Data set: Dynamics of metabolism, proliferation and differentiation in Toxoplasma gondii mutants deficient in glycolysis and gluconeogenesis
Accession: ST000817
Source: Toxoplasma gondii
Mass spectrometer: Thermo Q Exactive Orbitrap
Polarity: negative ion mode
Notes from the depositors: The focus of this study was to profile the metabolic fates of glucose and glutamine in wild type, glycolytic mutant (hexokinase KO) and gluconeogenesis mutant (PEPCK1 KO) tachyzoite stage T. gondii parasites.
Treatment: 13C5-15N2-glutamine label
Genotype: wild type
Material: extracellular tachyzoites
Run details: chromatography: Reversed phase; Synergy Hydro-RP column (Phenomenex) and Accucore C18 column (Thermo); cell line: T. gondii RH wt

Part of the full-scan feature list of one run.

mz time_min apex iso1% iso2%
305.034 1.76 1.6e5 - -
226.816 1.76 1.5e5 - -
462.118 1.77 3.0e5 - -
520.077 1.77 2.4e5 - -
321.076 1.77 2.3e5 - -
311.967 1.77 2.3e5 - -
468.063 1.77 2.2e5 - -
299.988 1.77 2.1e5 - -
441.814 1.77 1.9e5 - -
625.966 1.77 1.9e5 - -
675.090 1.77 1.8e5 - -
285.074 1.77 1.7e5 - -
261.109 1.77 1.5e5 - -
306.920 1.77 8.7e4 - -
275.042 1.77 2.0e5 - -
363.892 1.77 1.3e5 - -
312.095 1.78 2.2e5 - -
158.846 1.78 1.8e5 - -
207.981 1.78 3.3e5 - -
325.896 1.78 1.7e5 - -
209.978 1.78 1.7e5 - -
193.026 1.78 1.5e5 - -
216.928 1.78 1.5e5 - -
498.106 1.78 1.4e5 - -
378.119 1.78 1.8e5 - -
351.043 1.78 1.7e5 - -
466.961 1.78 1.5e5 - -
196.022 1.78 1.4e5 - -
685.922 1.78 1.4e5 - -
297.981 1.79 2.1e5 - -
157.011 1.79 2.0e5 - -
133.962 1.79 1.4e5 - -
375.913 1.79 3.0e5 - -
311.958 1.79 3.0e5 - -
377.910 1.79 2.7e5 - -
270.024 1.79 2.6e5 - -
261.992 1.79 2.6e5 - -
327.983 1.79 2.6e5 - -
433.872 1.79 2.0e5 - -
240.022 1.79 1.7e5 - -
246.063 1.79 1.6e5 - -
395.133 1.79 1.5e5 - -
130.050 1.80 1.9e5 - -
306.013 1.80 1.9e5 - -
317.099 1.80 1.9e5 - -
472.110 1.80 1.6e5 - -
161.045 1.80 3.2e5 - -
359.075 1.80 2.4e5 - -
290.084 1.80 1.8e5 - -
317.052 1.80 1.7e5 - -
333.939 1.80 1.5e5 - -
148.979 1.80 1.5e5 - -
268.102 1.81 3.8e5 - -
409.002 1.81 3.5e5 - -
300.120 1.81 3.5e5 - -
387.153 1.81 3.3e5 - -
357.142 1.81 1.7e5 - -
327.026 1.81 1.3e5 - -
134.134 1.81 1.2e5 - -
272.125 1.81 3.4e5 - -
358.126 1.81 2.7e5 - -
417.163 1.81 2.3e5 - -
212.877 1.81 1.8e5 - -
283.069 1.81 1.8e5 - -
182.045 1.81 1.4e5 - -
235.072 1.82 3.3e5 - -
339.064 1.82 3.3e5 - -
123.036 1.82 2.1e5 - -
240.991 1.82 2.0e5 - -
340.152 1.82 1.9e5 - -
389.169 1.82 1.9e5 - -
385.942 1.82 1.8e5 - -
329.980 1.82 1.8e5 - -
571.105 1.82 1.5e5 - -
401.168 1.82 4.0e5 - -
241.083 1.82 2.4e5 - -
176.974 1.82 2.3e5 - -
189.020 1.82 2.3e5 - -
402.105 1.82 1.9e5 - -
274.058 1.82 1.8e5 - -
431.179 1.82 3.1e5 - -
236.950 1.82 2.9e5 - -
202.970 1.82 2.6e5 - -
172.040 1.82 2.5e5 - -
196.959 1.82 2.3e5 - -
327.113 1.82 2.1e5 - -
372.095 1.82 1.7e5 - -
115.003 1.82 1.7e5 - -
607.078 1.82 1.7e5 - -
213.088 1.82 1.7e5 - -
287.071 1.82 1.5e5 - -
171.065 1.82 1.2e5 - -
296.082 1.83 2.4e5 - -
372.141 1.83 2.1e5 - -
238.947 1.83 2.1e5 - -
103.021 1.83 1.9e5 - -
265.055 1.83 1.8e5 - -
343.163 1.83 1.6e5 - -
415.048 1.83 1.6e5 - -
306.120 1.83 1.5e5 - -
361.065 1.83 3.3e5 - -
361.046 1.83 3.2e5 - -
287.088 1.83 3.1e5 - -
240.982 1.83 1.8e5 - -
208.969 1.83 1.8e5 - -
563.169 1.83 1.8e5 - -
321.029 1.83 1.2e5 - -
439.073 1.84 3.3e5 - -
260.929 1.84 3.0e5 - -
315.140 1.84 2.5e5 - -
415.184 1.84 2.4e5 - -
211.002 1.84 2.2e5 - -
129.018 1.84 1.8e5 - -
341.062 1.84 1.6e5 - -
329.943 1.84 1.4e5 - -
519.205 1.84 1.3e5 - -
177.987 1.84 1.2e5 - -
502.633 1.84 2.0e5 - -
359.158 1.84 2.0e5 - -
342.131 1.84 1.4e5 - -
269.974 1.84 1.2e5 - -
454.703 1.85 1.3e5 - -
226.005 1.85 1.2e5 - -
689.021 1.85 1.2e5 - -
596.870 1.85 1.8e5 - -
250.092 1.85 1.7e5 - -
442.677 1.85 1.6e5 - -
280.060 1.85 1.0e5 - -
145.050 1.86 1.8e5 - -
344.820 1.86 1.7e5 - -
729.008 1.86 1.6e5 - -
150.946 1.86 1.2e5 - -
590.835 1.86 9.3e4 - -
284.125 1.86 2.7e5 - -
472.206 1.86 1.9e5 - -
584.844 1.86 1.6e5 - -
602.815 1.86 1.6e5 - -
646.797 1.86 1.6e5 - -
388.713 1.86 1.5e5 - -
371.074 1.86 1.5e5 - -
131.070 1.86 1.3e5 - -
265.083 1.87 3.5e5 - -
146.081 1.87 1.7e5 - -
540.908 1.87 1.7e5 - -
209.015 1.87 1.5e5 - -
436.970 1.87 1.5e5 - -
465.832 1.87 1.4e5 - -
594.874 1.87 1.4e5 - -
504.189 1.87 1.3e5 - -
197.970 1.87 1.2e5 - -
312.095 1.87 2.1e5 - -
488.984 1.87 2.0e5 - -
277.119 1.87 1.7e5 - -
379.012 1.87 1.4e5 - -
181.071 1.87 1.4e5 - -
138.920 1.87 1.3e5 - -
586.030 1.87 1.1e5 - -
349.091 1.87 1.0e5 - -
436.982 1.87 2.4e5 - -
233.060 1.87 1.4e5 - -
645.986 1.87 1.4e5 - -
552.038 1.87 1.2e5 - -
261.992 1.87 1.2e5 - -
172.940 1.87 1.1e5 - -
283.047 1.88 3.2e5 - -
457.206 1.88 2.4e5 - -
374.157 1.88 1.8e5 - -
490.981 1.88 1.6e5 - -
402.689 1.88 1.3e5 - -
675.085 1.88 1.0e5 - -
334.021 1.88 2.3e5 - -
478.185 1.88 1.7e5 - -
731.005 1.88 1.6e5 - -
404.776 1.88 1.6e5 - -
604.812 1.88 1.5e5 - -
496.938 1.88 1.4e5 - -
301.057 1.88 1.3e5 - -
304.833 1.88 1.3e5 - -
350.787 1.88 9.6e4 - -
154.076 1.88 9.5e4 - -
293.991 1.89 2.7e5 - -
352.774 1.89 1.5e5 - -
140.917 1.89 1.3e5 - -
131.082 1.89 1.3e5 - -
323.029 1.89 1.2e5 - -
212.877 1.89 2.6e5 - -
437.214 1.89 1.9e5 - -
278.059 1.89 1.8e5 - -
443.863 1.89 1.7e5 - -
385.904 1.89 1.5e5 - -
222.915 1.89 1.3e5 - -
414.998 1.90 3.8e5 - -
298.141 1.90 2.3e5 - -
374.907 1.90 1.0e5 - -
164.947 1.90 3.0e5 - -
494.941 1.90 2.1e5 - -
332.147 1.90 2.0e5 - -
472.110 1.90 1.9e5 - -
350.777 1.90 1.4e5 - -
252.830 1.90 1.4e5 - -
